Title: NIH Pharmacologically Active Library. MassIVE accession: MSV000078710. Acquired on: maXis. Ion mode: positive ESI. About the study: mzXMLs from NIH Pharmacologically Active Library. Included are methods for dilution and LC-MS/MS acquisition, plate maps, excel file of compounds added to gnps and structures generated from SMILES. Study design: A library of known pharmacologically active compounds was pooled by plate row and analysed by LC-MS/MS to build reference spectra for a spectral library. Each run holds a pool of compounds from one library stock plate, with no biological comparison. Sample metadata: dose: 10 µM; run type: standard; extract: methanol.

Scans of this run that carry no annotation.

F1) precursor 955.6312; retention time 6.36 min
BIG PEAKS: [685.4343 686.4370]
MID-SIZE PEAKS: [293.1719 687.4385 687.4449]
SMALL PEAKS: [124.0804 293.1406 295.1833 297.2370 471.0505 509.2463 528.0195 550.3542 571.2709 648.4430 675.4221 688.4115 693.6002]

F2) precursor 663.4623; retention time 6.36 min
BIG PEAKS: [327.0774 383.1397 439.2035 440.2091 495.2646 496.2679 551.3264]
MID-SIZE PEAKS: [251.0430 307.1061 363.1760 384.1296 384.1458 497.2738 552.3235 607.3826 608.3903]
SMALL PEAKS: [380.2209 385.1435]

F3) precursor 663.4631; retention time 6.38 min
BIG PEAKS: [383.1382 439.2033 495.2649 496.2693 551.3257]
MID-SIZE PEAKS: [251.0469 251.0511 307.1053 327.0806 328.0824 384.1451 440.2062 441.2135 497.2686 552.3231 607.3813 608.4006 609.3959]

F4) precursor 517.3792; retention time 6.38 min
BIG PEAKS: [128.9628 133.0724 181.0434 205.0401 284.0726 292.1227 302.6870 343.2642 348.1266 372.2488 373.2133 376.8054 384.2597 389.2542 420.4077 447.2788 447.3036 514.4243]

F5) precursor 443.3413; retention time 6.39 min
BIG PEAKS: [165.0848 181.1212 353.1812]
MID-SIZE PEAKS: [131.0984 161.0631 166.0801 166.0971 167.1026 175.0707 182.1296 186.9884 223.0815 234.9049 246.0804 251.0854 278.9135 298.9726 352.6831]

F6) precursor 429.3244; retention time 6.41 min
BIG PEAKS: [80.8974 95.0938 134.0983 145.0201 158.9333 167.0742 183.1274 188.8518 202.1010 214.1593 224.1440 232.1189 323.8911 324.1169 330.1284 345.7170 347.0801 364.0119]

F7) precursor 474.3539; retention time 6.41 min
BIG PEAKS: [474.3496]
MID-SIZE PEAKS: [121.1010 137.1276 151.0691 162.0573 177.1175 183.1301 281.1716 290.8721 292.8714 315.9739 328.8422 334.2928 345.3507 356.4043 404.4067 411.8249 432.2757]

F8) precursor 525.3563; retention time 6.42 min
BIG PEAKS: [124.1114 147.0827 203.1095 204.1376 205.1085 210.1241 235.1367 271.0946 271.1405 330.3960 352.1412 370.1168 374.2097 412.9890 437.2307 447.2800 464.2712 512.7552]

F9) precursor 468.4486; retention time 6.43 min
BIG PEAKS: [102.0929 311.2928 312.3018 368.3521]
MID-SIZE PEAKS: [144.0845 154.9862 176.1363 184.1633 185.9394 189.0461 206.7709 248.9518 273.1040 328.3211 367.7582 369.3518 370.3510 443.3258]

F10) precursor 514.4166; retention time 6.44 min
BIG PEAKS: [174.0756 230.1389 231.1377 342.2636 398.3284]
MID-SIZE PEAKS: [102.0555 111.9904 116.0712 139.0760 158.1135 175.1314 220.1365 228.1977 286.1985 287.2111 343.2656 372.3065 402.2821]

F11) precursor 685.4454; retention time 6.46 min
BIG PEAKS: [78.0515 226.9417 269.1549 290.1225 310.1880 337.8211 400.2629 407.2397 415.2572 424.0352 460.8212 461.0178 537.0258 539.3575 552.3289 627.6251 669.0951 683.4175]

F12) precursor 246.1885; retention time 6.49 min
BIG PEAKS: [230.1546 231.1607]
MID-SIZE PEAKS: [97.0210 121.8710 146.0982 147.1055 156.9996 160.1147 182.9901 191.1287 199.2196 200.1111 201.0611 201.1316 204.1348 212.0586 215.1265 216.1266]

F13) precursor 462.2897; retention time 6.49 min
BIG PEAKS: [98.9972 109.9211 181.1217 185.0745 202.1244 208.1298 209.1414 248.1342 261.1339 273.8907 350.1582]
MID-SIZE PEAKS: [107.1016 128.9650 151.0813 220.1404 232.1280 266.1299 291.1470]

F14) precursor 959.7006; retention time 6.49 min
BIG PEAKS: [297.2387 685.4321 686.4369]
MID-SIZE PEAKS: [298.2405 687.4272]
SMALL PEAKS: [131.9131 220.0212 263.1383 294.1398 301.1464 321.1317 357.1411 372.1565 378.8712 482.7021 623.4832 686.2961 688.4480]

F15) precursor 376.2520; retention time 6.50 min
BIG PEAKS: [101.9498 102.0925 137.1191 143.0876 155.1093 163.8995 190.2301 200.8439 204.0973 221.1653 229.1267 235.0910 238.0328 244.1671 264.1212 265.1241 316.2257 317.2363]

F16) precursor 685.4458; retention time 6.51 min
BIG PEAKS: [107.0810 264.1240 315.9139 335.4110 376.2538 418.2720 440.2104 489.8034 497.2655 519.2974 534.3724 588.2876 606.8531 614.2742 620.4656 627.5852 646.4877 679.7062]

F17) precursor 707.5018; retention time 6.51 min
BIG PEAKS: [53.0413 191.7677 250.0835 305.2304 355.2846 356.2946 376.2395 376.2724 377.2483 383.1395 439.1917 495.2614 551.3367 591.2989 608.3919]
MID-SIZE PEAKS: [235.2345 316.2217 496.2604]

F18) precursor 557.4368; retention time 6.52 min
BIG PEAKS: [145.0609 215.0659 234.0820 251.0860 290.2088 291.2158 360.9124 376.2464 377.2498 447.3559 469.3403 529.3651 554.3696]
MID-SIZE PEAKS: [105.8693 115.0418 159.0914 293.1823 374.2213]

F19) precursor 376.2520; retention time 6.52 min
BIG PEAKS: [95.0842 109.1017 137.1196 140.9909 164.1091 175.1105 179.1127 182.1191 190.2386 204.1009 205.0938 213.0107 262.1131 264.1237 266.1239 280.0951 330.8743 376.2546]

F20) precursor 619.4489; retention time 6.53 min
BIG PEAKS: [112.0558 151.8826 238.0546 308.1762 321.2322 332.1934 333.2244 334.1952 376.2422 390.1033 414.1797 437.2148 437.2439 491.3117 555.1368 611.3239 615.5829 617.4856]

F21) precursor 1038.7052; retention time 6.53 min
BIG PEAKS: [376.2466]
MID-SIZE PEAKS: [374.2271 377.2529 685.4346]
SMALL PEAKS: [141.9259 179.1100 204.0940 216.9268 264.1263 340.6589 373.2753 374.2920 376.3204 376.8291 377.2921 388.2305 686.4429 687.4418]

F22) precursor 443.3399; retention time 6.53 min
BIG PEAKS: [134.0087 153.1189 165.0611 191.7955 200.1988 211.0285 222.1464 225.0093 236.2708 264.0920 270.0246 288.1127 339.2241 351.1826 353.1797 353.6829 354.1765 432.1275]

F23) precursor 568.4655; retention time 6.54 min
BIG PEAKS: [93.9851 123.1183 133.0887 177.1287 241.1292 276.1552 282.2243 311.2943 312.2984 368.3459 369.3550 394.3564 565.3715]
MID-SIZE PEAKS: [135.8837 312.3214 343.2253 423.3025 564.4228]

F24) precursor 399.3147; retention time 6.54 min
BIG PEAKS: [98.9618 110.0695 111.0049 132.0803 147.1251 173.1015 185.0098 190.9915 242.9188 256.8999 259.2115 268.7995 270.9083 324.6515 325.1502 365.2249 397.2367 397.3620]

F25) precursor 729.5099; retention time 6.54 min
BIG PEAKS: [685.4346 686.4380]
MID-SIZE PEAKS: [685.5107 687.4454 727.4556]
SMALL PEAKS: [70.0511 133.0956 159.1017 178.9955 229.1632 245.1512 305.1996 378.2058 378.2755 457.7210 604.5958 642.7645 727.0056]

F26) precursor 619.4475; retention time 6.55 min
BIG PEAKS: [619.4419]
SMALL PEAKS: [134.0940 135.0660 239.0826 249.1500 301.3731 306.1601 311.2445 351.2722 375.2545 386.0493 437.2370 453.6976 483.4950 494.7323 531.8596 600.9653 617.4020]

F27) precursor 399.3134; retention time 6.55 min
BIG PEAKS: [399.3085]
MID-SIZE PEAKS: [132.1581 142.0674 144.0990 147.1179 174.1374 185.0640 208.0410 218.2039 230.2734 234.9236 258.0273 325.6529 335.2913 338.6635 357.2058 390.9923 397.2391]

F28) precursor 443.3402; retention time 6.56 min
BIG PEAKS: [443.3351]
MID-SIZE PEAKS: [107.9459 145.1042 162.1272 181.1160 185.0748 191.1429 206.0877 227.1760 236.0689 293.1650 307.2301 309.2113 312.2672 321.1752 352.6780 353.6749 354.1781]

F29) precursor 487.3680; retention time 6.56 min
BIG PEAKS: [160.0748 161.0634 165.0586 193.0794 206.1106 209.0958 252.0726 339.7742 355.2149 370.9258 381.3670 406.2299 410.8650 412.2741 442.1979 452.3716 485.2997 485.4049]

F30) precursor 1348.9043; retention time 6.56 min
BIG PEAKS: [685.4362 686.4360]
MID-SIZE PEAKS: [687.4357]
SMALL PEAKS: [135.0013 226.9511 407.1699 432.1813 439.2105 495.2726 566.3822 632.1217 677.6799 678.8203 685.5563 686.6849 688.4501 886.3741 1016.1280]

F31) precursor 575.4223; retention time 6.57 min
BIG PEAKS: [142.0729 180.0728 187.0784 207.0659 275.1869 281.1719 303.1619 330.1360 357.2056 404.2053 406.9447 493.7586 500.5750 505.3868 529.7316 534.9620 567.8512 572.6991]

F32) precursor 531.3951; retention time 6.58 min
BIG PEAKS: [190.1617 191.1372 234.1371 248.1330 261.0636 281.1352 293.1784 310.2129 349.1826 384.4045 402.2488 462.2798 463.1103 469.3072 482.3856 517.1911 528.6740 528.9943]

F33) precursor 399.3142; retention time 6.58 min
BIG PEAKS: [399.3095]
MID-SIZE PEAKS: [111.0825 135.1076 143.0020 156.9574 157.0946 161.9866 175.0604 181.1213 196.9984 208.0408 257.8513 284.8785 285.1070 293.0762 311.3111 323.0611 353.6709]

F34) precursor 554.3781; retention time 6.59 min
BIG PEAKS: [554.3736]
MID-SIZE PEAKS: [102.8582 131.0917 208.1413 369.8492 469.3356]
SMALL PEAKS: [117.0917 159.0816 162.0651 187.0702 205.0828 234.1488 277.1615 401.0721 408.8581 551.3400 552.3125 552.3567]

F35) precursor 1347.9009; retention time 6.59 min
BIG PEAKS: [685.4348 686.4388]
MID-SIZE PEAKS: [687.4390]
SMALL PEAKS: [218.8775 343.2166 357.1792 393.9888 419.6984 486.2074 552.3291 576.3868 663.4579 664.4515 684.4318 685.5155 703.4211 900.8250 1265.0250]

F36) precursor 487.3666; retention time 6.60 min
BIG PEAKS: [487.3615]
SMALL PEAKS: [136.9321 146.0647 155.1053 157.0971 163.0675 174.9919 196.0999 219.7589 249.1624 263.0773 284.9558 305.1786 361.7375 376.1763 414.0823 451.2883 485.3610]

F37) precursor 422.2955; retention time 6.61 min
BIG PEAKS: [208.1314 250.1409]
MID-SIZE PEAKS: [97.1074 108.0906 119.0837 135.0914 137.0975 148.0947 190.0601 193.1097 194.0804 209.1192 224.0132 248.8578 251.1442 325.1500 345.6675 353.1882]

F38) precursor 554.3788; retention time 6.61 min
BIG PEAKS: [65.9937 110.9881 133.0656 150.0923 159.0063 159.1142 190.1644 220.9317 251.0857 278.1266 278.1631 311.2514 330.0167 354.1314 383.3204 394.2258 469.3607 505.3376]

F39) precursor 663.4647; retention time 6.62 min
BIG PEAKS: [327.0760 383.1400 384.1436 439.2037 440.2048 495.2640 496.2675 663.4589]
MID-SIZE PEAKS: [251.0448 307.1064 311.2568 328.0805 551.3265 552.3290 607.3984]
SMALL PEAKS: [385.1468 441.2028 608.3964]

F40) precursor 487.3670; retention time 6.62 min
BIG PEAKS: [132.9876 136.0856 139.9741 148.1382 179.0885 226.9329 267.0564 272.7917 309.1865 325.1966 327.8580 335.3602 338.8977 371.2590 376.1762 401.7977 429.2771 477.3305]

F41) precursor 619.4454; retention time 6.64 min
BIG PEAKS: [619.4372]
MID-SIZE PEAKS: [267.1965 377.2208]
SMALL PEAKS: [124.0782 133.9832 231.0651 239.0504 247.2121 361.0829 361.1471 388.2459 406.2784 437.2435 490.1209 539.2377 543.1547 598.4351 617.4406]

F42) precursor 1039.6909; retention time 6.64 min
BIG PEAKS: [685.4374 686.4343]
MID-SIZE PEAKS: [214.9817 216.9560 277.9340 375.2475 375.3050 376.3178 377.2266 377.3124 378.3101 379.2381 380.2830 405.1919 481.1472 538.2860 687.4315 866.0189]

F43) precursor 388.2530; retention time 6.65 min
BIG PEAKS: [121.1016 148.1104 149.0965 167.1066 176.1073 194.1171 216.1020 276.1201]
MID-SIZE PEAKS: [111.0438 125.0650 131.0855 134.0948 139.1105 149.0222 166.1226 177.1080 277.1212 328.2273]

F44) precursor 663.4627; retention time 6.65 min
BIG PEAKS: [327.0770 383.1413 439.2024 495.2643 496.2673 551.3267]
MID-SIZE PEAKS: [147.1176 307.1071 328.0815 384.1462 388.2456 440.2074 497.2696 552.3290 553.3305 607.3850 608.3954]
SMALL PEAKS: [441.2093]

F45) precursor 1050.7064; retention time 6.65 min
BIG PEAKS: [388.2464]
MID-SIZE PEAKS: [389.2490 685.4350]
SMALL PEAKS: [167.1109 176.1114 194.1177 216.1042 276.1205 277.1214 328.2213 384.2257 390.2483 686.4340 687.4433]

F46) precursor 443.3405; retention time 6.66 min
BIG PEAKS: [175.1472 191.1454 229.1962 231.0651 232.0039 248.0358 248.0765 262.0453 262.1419 265.0379 271.1014 276.8301 325.1571 344.0064 352.6752 359.2245 441.3246 441.3566]

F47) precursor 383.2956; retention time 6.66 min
BIG PEAKS: [121.0982 123.0826 133.0899 134.0980 148.1120 149.0928 166.1194 176.1054 194.1180 212.1235]
MID-SIZE PEAKS: [83.9438 107.0885 119.0793 158.0935 162.0042 195.1145 222.0263 248.0332]

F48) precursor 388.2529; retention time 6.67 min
BIG PEAKS: [121.1011 148.1128 149.0956 166.1233 167.1075 176.1073 194.1152 216.0962 276.1212 277.1143]
MID-SIZE PEAKS: [105.0693 118.0642 131.0861 133.0895 158.0992 177.1064 296.3338 328.2176]

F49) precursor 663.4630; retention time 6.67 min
BIG PEAKS: [383.1408 439.2020 495.2652 551.3267]
MID-SIZE PEAKS: [327.0773 328.0832 384.1406 388.2460 440.2076 496.2686 552.3281 607.3914]
SMALL PEAKS: [176.1053 276.1168 383.2123 441.2086 497.2729 553.3360]

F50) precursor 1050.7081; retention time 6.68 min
BIG PEAKS: [388.2460]
MID-SIZE PEAKS: [389.2489 390.2996 685.4348 686.4285]
SMALL PEAKS: [94.0718 129.9910 212.1243 236.1329 276.1195 333.2460 378.2365 386.7884 389.0920 390.2510 393.2005 574.3481 592.6891]

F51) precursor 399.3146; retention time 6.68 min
BIG PEAKS: [95.0880 122.0975 123.1002 139.9411 220.9051 222.9182 230.1886 235.1675 252.0895 254.2841 259.0927 265.0728 276.0525 282.3077 293.0523 336.2830 353.1731 396.4549]

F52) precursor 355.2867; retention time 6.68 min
BIG PEAKS: [101.0556 105.0651 137.0951 149.1307 155.1127 160.0419 179.0832 188.1306 197.0095 198.1145 246.8961 271.7212 300.0164 308.2249 340.2143 344.1205 352.4180 353.1806]

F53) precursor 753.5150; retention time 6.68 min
BIG PEAKS: [709.3792 711.3819 712.3773]
MID-SIZE PEAKS: [235.1278 331.1492 345.1328 357.1754 387.9165 388.2488 473.1504 475.3106 489.1873 525.8129 685.4272 693.3434 695.3360 710.3776 710.4803]

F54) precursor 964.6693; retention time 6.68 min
BIG PEAKS: [685.4349 686.4392]
MID-SIZE PEAKS: [687.4399]
SMALL PEAKS: [259.1664 274.0291 301.1541 302.2069 303.2110 304.3062 307.1252 530.1254 560.9052 607.3928 684.5305 685.2308 685.5955 686.3245 688.4454]

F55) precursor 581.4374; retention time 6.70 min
BIG PEAKS: [302.2098]
MID-SIZE PEAKS: [110.0945 124.0738 158.9710 190.0844 201.0923 215.1451 231.0923 237.0421 277.1083 301.3520 303.2056 335.2071 353.1169 357.0098 418.9890 548.3528 578.3856]

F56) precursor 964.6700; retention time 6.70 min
BIG PEAKS: [685.4340 686.4381]
MID-SIZE PEAKS: [687.4385]
SMALL PEAKS: [186.0479 270.9801 288.9339 302.2110 303.2068 303.2587 304.3040 305.2431 495.2543 678.8091 684.8116 685.8015 688.4403 688.4755 872.6322]

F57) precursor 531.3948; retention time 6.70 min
BIG PEAKS: [531.3885]
MID-SIZE PEAKS: [117.0895 250.1781 301.1516 343.2607 348.1231 391.1336 433.1732 524.4172]
SMALL PEAKS: [202.1209 248.1705 253.0858 256.2018 271.1472 342.1479 378.2016 390.0047 513.9957]

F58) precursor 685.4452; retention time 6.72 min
BIG PEAKS: [685.4352]
SMALL PEAKS: [188.8628 191.8394 293.9830 319.0880 344.9182 371.2780 384.1389 427.1887 439.2141 440.2087 458.8282 495.2674 497.2841 515.7026 644.4097 682.4416 683.4242]

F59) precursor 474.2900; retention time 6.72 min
BIG PEAKS: [175.1119 202.1223 302.1376 414.2606 474.2830]
MID-SIZE PEAKS: [146.0923 147.1133 157.0986 174.1303 193.1123 203.1265 220.1326 238.1438 280.1567 354.2318 362.1575 363.1568 415.2679]

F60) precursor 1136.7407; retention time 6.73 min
BIG PEAKS: [474.2814]
MID-SIZE PEAKS: [202.1246 238.1463 414.2627 472.2649 475.2840]
SMALL PEAKS: [138.0264 175.1157 220.1376 260.1765 307.8684 311.0721 462.0826 474.0326 476.2870 686.4276 687.4441 780.4131]

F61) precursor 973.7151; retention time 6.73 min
BIG PEAKS: [311.2557 685.4361 686.4337]
MID-SIZE PEAKS: [293.2361 307.1564 309.1444 309.2053 310.1320 310.1966 312.2104 313.2699 511.2991 685.3583 686.5416 687.4224 687.4549 690.1028 701.3898]

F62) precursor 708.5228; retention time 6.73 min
BIG PEAKS: [439.1962 495.2595 496.1803 496.2693 551.3192 607.3874 663.4722]
MID-SIZE PEAKS: [247.0993 316.1864 328.0777 356.8593 441.2101 552.3248 608.3983 609.3879 671.5068 682.4072 706.9564]

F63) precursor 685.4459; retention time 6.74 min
BIG PEAKS: [149.0991 168.0947 215.0751 439.2055 440.2027 441.2150 474.5169 497.2708 578.6155 610.4059 611.9189 641.4376 662.9371 665.4709 671.4607 674.5587 677.7570 683.4315]

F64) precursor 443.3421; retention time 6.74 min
BIG PEAKS: [64.0406 107.9851 178.0725 199.0963 203.1494 225.8189 264.0329 271.1047 282.8095 292.0752 302.1403 329.8214 346.6616 352.6769 353.1769 353.6766 361.0072 419.9021]

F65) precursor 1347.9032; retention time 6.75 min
BIG PEAKS: [685.4346 686.4366]
MID-SIZE PEAKS: [687.4442]
SMALL PEAKS: [289.7871 495.2599 552.3153 568.1119 622.0833 663.4545 664.4515 665.4644 683.4634 685.3438 685.5695 686.5242 687.3359 688.4493 703.4238]

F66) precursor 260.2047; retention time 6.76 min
BIG PEAKS: [230.1535 244.1692 245.1747 260.2021]
MID-SIZE PEAKS: [201.1221 228.1398 229.1443 235.1191]
SMALL PEAKS: [132.0025 132.0956 146.1056 162.1208 180.9177 188.1056 201.8212 203.1284 214.8562 231.1650]

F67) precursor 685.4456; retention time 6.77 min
BIG PEAKS: [147.1231 233.1179 261.1601 304.2128 374.3026 383.1334 385.1484 427.8434 439.2048 458.4748 505.8388 602.3758 608.4188 618.1433 647.0250 678.4310 682.3958 682.9279]

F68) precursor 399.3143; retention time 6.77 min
BIG PEAKS: [107.0564 140.9956 169.8877 176.9880 179.0433 191.1455 242.9405 263.0547 271.1146 273.9831 274.8865 279.1532 285.1843 341.9972 353.1695 353.3865 361.1927 362.0897]

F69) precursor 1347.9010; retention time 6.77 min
BIG PEAKS: [685.4342 686.4387]
MID-SIZE PEAKS: [687.4410]
SMALL PEAKS: [443.4248 483.2540 495.2652 495.3077 496.2799 497.2675 552.3230 585.2461 607.3877 648.9198 663.4453 685.7452 688.4420 689.4507 703.4476]

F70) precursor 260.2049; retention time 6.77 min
BIG PEAKS: [230.1543 244.1732 245.1776]
MID-SIZE PEAKS: [75.0738 135.0868 136.1413 157.0846 164.0194 174.1031 176.1153 188.0760 189.1557 202.2229 217.1485 229.1511 229.7359 231.1469 235.1187]

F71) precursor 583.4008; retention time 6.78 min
BIG PEAKS: [99.0410 123.1196 311.2964 312.2873 368.3541 369.3513]
MID-SIZE PEAKS: [102.0925 128.1077 145.0531 159.0765 246.1868 299.2104 394.3826 429.2937 456.6612 537.3862 542.3435 581.8806]

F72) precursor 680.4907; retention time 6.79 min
BIG PEAKS: [439.2029 495.2642 496.2678 551.3340 552.3260 607.3866 677.4830 678.4864]
MID-SIZE PEAKS: [307.1216 327.0760 383.1363 384.1552 400.4941 440.2018 608.3936 663.4562 664.4588 680.4986]

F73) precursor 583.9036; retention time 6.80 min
BIG PEAKS: [311.2974 368.3485]
MID-SIZE PEAKS: [102.0922 103.0945 123.1132 145.0513 209.1129 246.1554 249.1686 302.1506 312.3029 368.1630 369.3530 370.3672 394.3572 545.3369]
SMALL PEAKS: [257.1421 470.3438]

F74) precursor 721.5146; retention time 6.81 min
BIG PEAKS: [685.4358]
MID-SIZE PEAKS: [495.2653 496.2668 551.3180 663.4595]
SMALL PEAKS: [142.0586 225.2002 229.0997 234.7433 264.8622 314.2007 375.1876 433.2664 439.1974 440.1948 455.2712 608.3826 685.6660]
